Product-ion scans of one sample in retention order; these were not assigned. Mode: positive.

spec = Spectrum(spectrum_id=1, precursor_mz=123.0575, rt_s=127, peaks=[(78.0359, 2.7), (79.0413, 3.9), (80.0523, 52.5), (95.0542, 5.0), (96.0453, 12.3), (105.0443, 2.7), (123.0580, 100.0)])

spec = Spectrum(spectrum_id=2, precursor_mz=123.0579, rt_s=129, peaks=[(78.0359, 7.0), (80.0515, 100.0), (96.0484, 55.0), (97.0518, 5.1), (97.0658, 3.4), (123.0582, 84.6)])

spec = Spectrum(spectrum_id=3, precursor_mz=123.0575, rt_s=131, peaks=[(78.0374, 13.5), (79.0448, 6.7), (80.0524, 97.4), (81.0530, 4.1), (95.0659, 7.4), (95.9764, 3.1), (96.0484, 12.6), (123.0579, 100.0)])

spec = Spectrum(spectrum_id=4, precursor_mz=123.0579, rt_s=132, peaks=[(78.0340, 6.7), (79.0484, 5.2), (80.0517, 76.6), (96.0453, 9.0), (96.9969, 4.5), (97.0503, 2.7), (106.0283, 7.6), (123.0572, 100.0)])

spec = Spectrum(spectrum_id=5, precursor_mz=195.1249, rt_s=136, peaks=[(79.0582, 28.9), (84.0838, 10.6), (92.9546, 10.4), (95.0474, 7.6), (107.0508, 100.0), (117.0653, 8.4), (120.0701, 7.9), (126.0560, 10.4), (132.0432, 8.2), (134.0956, 8.7), (135.0465, 73.3), (136.0823, 19.9), (137.0918, 10.6), (148.1118, 19.6), (150.1094, 12.3), (150.9743, 8.7), (178.1210, 7.4), (195.1250, 8.4)])

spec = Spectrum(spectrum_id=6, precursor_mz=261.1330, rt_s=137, peaks=[(75.0466, 9.5), (79.0574, 8.0), (85.0317, 13.2), (87.0482, 8.7), (96.0751, 9.9), (115.0717, 12.3), (120.0134, 9.2), (121.1056, 8.3), (123.0505, 10.2), (123.0827, 11.6), (127.0088, 9.0), (131.0515, 13.0), (139.0900, 11.6), (141.0701, 10.2), (149.0876, 10.9), (163.0210, 10.2), (167.0755, 14.7), (261.1326, 100.0)])

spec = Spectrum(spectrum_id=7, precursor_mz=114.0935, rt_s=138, peaks=[(96.0827, 18.9), (109.9599, 11.2), (114.0942, 100.0)])

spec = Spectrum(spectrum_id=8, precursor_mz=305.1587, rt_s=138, peaks=[(84.0844, 24.7), (91.0557, 16.1), (95.0535, 20.0), (97.0664, 19.8), (105.0506, 10.5), (105.0714, 13.3), (108.0832, 9.5), (110.0679, 17.6), (116.0266, 9.9), (116.0648, 9.9), (123.0876, 13.3), (129.0829, 9.0), (142.0763, 9.5), (147.9872, 9.0), (200.2155, 10.3), (202.1606, 11.2), (207.1073, 9.5), (305.1581, 100.0)])

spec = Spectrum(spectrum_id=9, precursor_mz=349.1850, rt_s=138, peaks=[(84.0831, 18.7), (91.0573, 16.2), (93.0727, 9.8), (97.0697, 8.5), (106.0679, 12.6), (109.1045, 4.2), (110.0751, 8.0), (122.0631, 5.6), (123.0842, 5.7), (130.0825, 6.8), (135.0885, 4.4), (136.0638, 17.4), (177.0699, 5.1), (183.1162, 4.8), (192.0432, 8.4), (202.9744, 4.7), (212.1067, 4.6), (349.1847, 100.0)])

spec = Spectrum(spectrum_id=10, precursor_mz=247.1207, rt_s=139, peaks=[(85.0309, 50.8), (96.0868, 7.1), (97.0321, 7.2), (99.0468, 8.1), (107.0588, 11.5), (108.0726, 30.2), (119.0898, 5.9), (120.0773, 6.5), (131.0589, 10.0), (133.0641, 6.1), (134.0492, 11.7), (135.0575, 9.2), (156.0838, 6.5), (156.1420, 8.5), (158.0536, 6.5), (175.0771, 26.3), (229.1054, 8.9), (247.1216, 100.0)])

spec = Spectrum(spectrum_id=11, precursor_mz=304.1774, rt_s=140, peaks=[(79.0546, 29.0), (81.0730, 63.0), (83.0529, 34.0), (86.1012, 100.0), (95.0885, 32.5), (103.0586, 33.5), (105.0703, 34.5), (107.0796, 25.5), (108.0853, 25.5), (109.0690, 40.0), (109.1039, 30.5), (133.1096, 24.0), (154.1200, 28.0), (155.0787, 22.5), (156.1427, 32.5), (158.1023, 27.5), (205.0420, 24.0), (214.0969, 27.5)])

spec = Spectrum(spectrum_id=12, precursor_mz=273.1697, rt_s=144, peaks=[(81.0743, 8.5), (86.1028, 6.6), (91.0560, 15.0), (92.0612, 6.5), (93.0714, 7.7), (97.0641, 6.7), (105.0503, 8.4), (105.0721, 9.1), (109.0311, 7.3), (109.0664, 8.0), (116.0632, 8.5), (120.0792, 7.6), (159.0885, 7.3), (179.1078, 6.9), (211.1386, 6.8), (235.1290, 6.0), (271.1507, 6.0), (273.1702, 100.0)])

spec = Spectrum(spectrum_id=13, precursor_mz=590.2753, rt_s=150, peaks=[(81.0734, 37.8), (86.0997, 94.6), (91.0569, 69.9), (93.0724, 54.2), (98.9845, 37.3), (104.1101, 35.0), (105.0734, 51.7), (107.0500, 28.0), (108.0478, 45.2), (119.0868, 31.1), (122.0638, 26.2), (123.0847, 26.5), (125.0014, 49.9), (156.0120, 37.8), (156.0774, 70.7), (157.1032, 34.4), (184.0731, 100.0), (311.0814, 48.1)])

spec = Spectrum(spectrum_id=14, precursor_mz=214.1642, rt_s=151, peaks=[(75.0328, 14.0), (77.0093, 23.8), (79.0237, 100.0), (81.0748, 30.2), (93.0366, 20.4), (95.0176, 26.0), (95.0365, 15.5), (95.0884, 28.3), (96.0181, 18.9), (105.0717, 15.8), (109.1045, 14.3), (111.0513, 14.0), (117.0676, 19.3), (117.0824, 20.0), (119.0867, 13.2), (131.0892, 13.2), (165.9910, 15.5), (173.1445, 14.3)])

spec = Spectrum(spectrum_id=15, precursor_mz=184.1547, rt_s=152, peaks=[(80.9596, 4.7), (81.0730, 22.3), (82.0770, 7.9), (84.0798, 14.2), (85.0683, 45.7), (85.9549, 8.6), (86.0693, 6.3), (93.0704, 5.6), (96.0520, 8.8), (102.0921, 7.0), (107.0518, 5.9), (109.1032, 7.2), (123.0830, 23.9), (139.0926, 5.4), (153.0750, 8.3), (156.1423, 100.0), (157.1447, 30.9), (184.1528, 24.1)])

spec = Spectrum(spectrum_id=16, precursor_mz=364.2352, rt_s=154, peaks=[(85.0319, 19.1), (95.0897, 17.7), (97.0165, 14.6), (97.0306, 22.5), (97.0650, 14.1), (121.0130, 14.3), (121.1026, 20.2), (123.0838, 50.3), (137.0103, 19.1), (139.0092, 13.8), (151.0111, 15.2), (153.0073, 15.2), (155.0227, 37.9), (159.0884, 14.9), (171.0156, 100.0), (172.0172, 15.5), (251.1270, 22.5), (251.1593, 16.6)])

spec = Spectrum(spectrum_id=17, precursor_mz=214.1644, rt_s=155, peaks=[(75.0310, 17.1), (79.0230, 100.0), (81.0726, 17.1), (93.0406, 16.7), (93.0736, 9.4), (94.0685, 8.1), (95.0191, 41.1), (95.0910, 10.6), (97.0336, 20.4), (98.0351, 9.5), (105.0737, 8.6), (109.1033, 24.6), (119.0879, 16.1), (122.1109, 8.4), (137.0952, 10.1), (158.0404, 9.2), (165.0468, 9.4), (191.1495, 21.7)])

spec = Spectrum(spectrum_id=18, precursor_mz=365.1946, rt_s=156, peaks=[(79.0566, 15.9), (81.0714, 14.0), (93.0722, 20.9), (107.0889, 16.3), (110.0725, 16.9), (119.0498, 14.4), (119.0877, 17.2), (121.0212, 15.7), (123.0836, 23.0), (123.9959, 13.2), (135.0814, 16.1), (137.0112, 21.5), (139.0092, 16.7), (153.0055, 34.1), (155.0228, 34.5), (171.0178, 100.0), (363.1817, 18.8), (365.1956, 28.9)])

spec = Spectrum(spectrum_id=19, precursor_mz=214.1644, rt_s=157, peaks=[(75.0293, 26.5), (77.0078, 15.6), (79.0228, 100.0), (81.0022, 16.1), (93.0417, 22.8), (95.0172, 44.1), (95.0355, 11.1), (95.0868, 14.1), (97.0352, 15.1), (113.0280, 14.9), (115.0581, 11.4), (117.0758, 38.6), (123.0815, 10.9), (131.0901, 11.1), (135.0819, 14.4), (139.0789, 11.9), (173.1383, 16.6), (191.1495, 34.2)])

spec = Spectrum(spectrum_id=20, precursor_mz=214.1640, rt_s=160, peaks=[(75.0294, 21.8), (77.0076, 16.2), (79.0237, 100.0), (79.0553, 9.7), (80.0214, 8.3), (81.0030, 13.2), (91.0545, 12.5), (95.0174, 16.0), (97.0335, 26.9), (97.0474, 19.2), (98.0616, 8.3), (99.0654, 9.3), (102.0388, 8.6), (117.0769, 12.7), (123.0812, 10.2), (173.1080, 11.3), (173.1399, 16.0), (191.1497, 22.9)])

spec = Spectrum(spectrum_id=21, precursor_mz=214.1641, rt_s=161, peaks=[(75.0307, 3.6), (77.0074, 3.5), (77.0460, 7.3), (79.0246, 100.0), (93.0390, 16.1), (95.0174, 12.0), (97.0332, 9.4), (103.0573, 3.1), (104.0629, 4.8), (113.0794, 4.8), (115.0613, 3.3), (117.0737, 8.7), (121.1071, 3.1), (147.0877, 6.1), (155.1295, 8.6), (169.0702, 3.3), (191.1512, 10.9)])

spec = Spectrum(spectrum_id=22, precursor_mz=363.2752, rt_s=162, peaks=[(79.0564, 7.9), (81.0699, 6.1), (85.0659, 10.8), (91.0529, 5.1), (121.0181, 11.6), (137.0111, 24.7), (139.0293, 9.1), (143.0874, 5.4), (153.0056, 19.8), (155.0203, 50.0), (157.0016, 24.8), (171.0162, 100.0), (172.0184, 9.7), (173.0154, 9.6), (184.0757, 5.0), (251.1471, 6.1), (267.1602, 5.0), (363.2704, 6.4)])

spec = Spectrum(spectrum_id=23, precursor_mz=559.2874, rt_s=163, peaks=[(79.0558, 19.8), (81.0720, 24.1), (86.0993, 19.9), (91.0564, 32.1), (93.0724, 11.1), (95.0887, 22.9), (98.9860, 14.9), (105.0721, 14.8), (109.1067, 10.2), (117.0706, 10.6), (119.0862, 14.3), (123.0850, 22.1), (125.0015, 23.1), (129.0690, 19.0), (137.0600, 13.1), (145.1012, 10.1), (159.1193, 14.7), (184.0759, 100.0)])

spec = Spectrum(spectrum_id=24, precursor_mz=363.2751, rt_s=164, peaks=[(75.0284, 7.8), (79.0592, 3.6), (91.0576, 4.2), (93.0412, 5.0), (95.0881, 6.7), (119.0000, 6.2), (121.0167, 13.3), (137.0110, 21.3), (153.0047, 20.7), (154.0022, 3.8), (155.0202, 32.0), (157.0006, 21.0), (171.0155, 100.0), (172.0186, 11.9), (172.9957, 4.6), (173.0221, 4.9), (251.1478, 4.0), (361.1965, 4.0)])

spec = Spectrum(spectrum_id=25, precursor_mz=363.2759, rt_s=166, peaks=[(75.0288, 10.1), (91.0567, 4.5), (97.0674, 7.1), (105.0710, 4.7), (118.9974, 7.4), (120.0831, 5.4), (121.0137, 4.6), (131.0871, 8.0), (137.0115, 30.6), (153.0042, 24.3), (155.0201, 42.6), (156.0208, 6.1), (156.9989, 10.7), (160.0464, 4.8), (171.0161, 100.0), (172.0162, 8.4), (251.1557, 6.4), (363.2811, 8.0)])

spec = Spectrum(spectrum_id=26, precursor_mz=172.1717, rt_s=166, peaks=[(88.0749, 7.7), (91.0529, 12.7), (95.0528, 13.7), (105.0723, 15.7), (116.1118, 9.7), (151.0091, 9.4), (166.0058, 9.7), (172.1727, 100.0)])

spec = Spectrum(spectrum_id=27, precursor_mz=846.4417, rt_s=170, peaks=[(83.0512, 5.5), (85.0306, 3.8), (86.0982, 5.5), (107.0882, 24.8), (111.0456, 3.8), (119.0880, 100.0), (120.0912, 12.8), (129.0568, 6.3), (133.0664, 3.4), (135.0826, 40.8), (136.0884, 5.5), (184.0746, 17.6), (281.1412, 7.3), (415.2141, 17.9), (416.2177, 6.7), (432.2362, 3.1), (437.1936, 25.0), (438.1983, 6.0)])

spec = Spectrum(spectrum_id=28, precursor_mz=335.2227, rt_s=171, peaks=[(79.0568, 32.9), (80.0516, 17.1), (81.0719, 37.5), (93.0734, 15.8), (95.0876, 25.0), (107.0527, 19.6), (107.0876, 21.3), (116.1039, 17.9), (117.0717, 30.8), (143.0882, 15.8), (146.0751, 15.8), (157.1023, 15.8), (161.0618, 16.7), (181.0460, 14.2), (181.1035, 14.6), (213.1674, 15.8), (215.0703, 16.7), (335.2214, 100.0)])

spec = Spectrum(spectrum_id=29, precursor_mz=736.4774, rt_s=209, peaks=[(86.0994, 20.6), (125.0023, 16.4), (184.0755, 100.0), (185.0787, 5.0), (686.4423, 3.6)])

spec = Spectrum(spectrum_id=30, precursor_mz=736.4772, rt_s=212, peaks=[(86.0985, 24.1), (104.1112, 3.1), (125.0028, 18.0), (184.0750, 100.0), (185.0805, 7.7)])

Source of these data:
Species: Mus musculus
Mass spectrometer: maXis
Material: heart tissue
Health: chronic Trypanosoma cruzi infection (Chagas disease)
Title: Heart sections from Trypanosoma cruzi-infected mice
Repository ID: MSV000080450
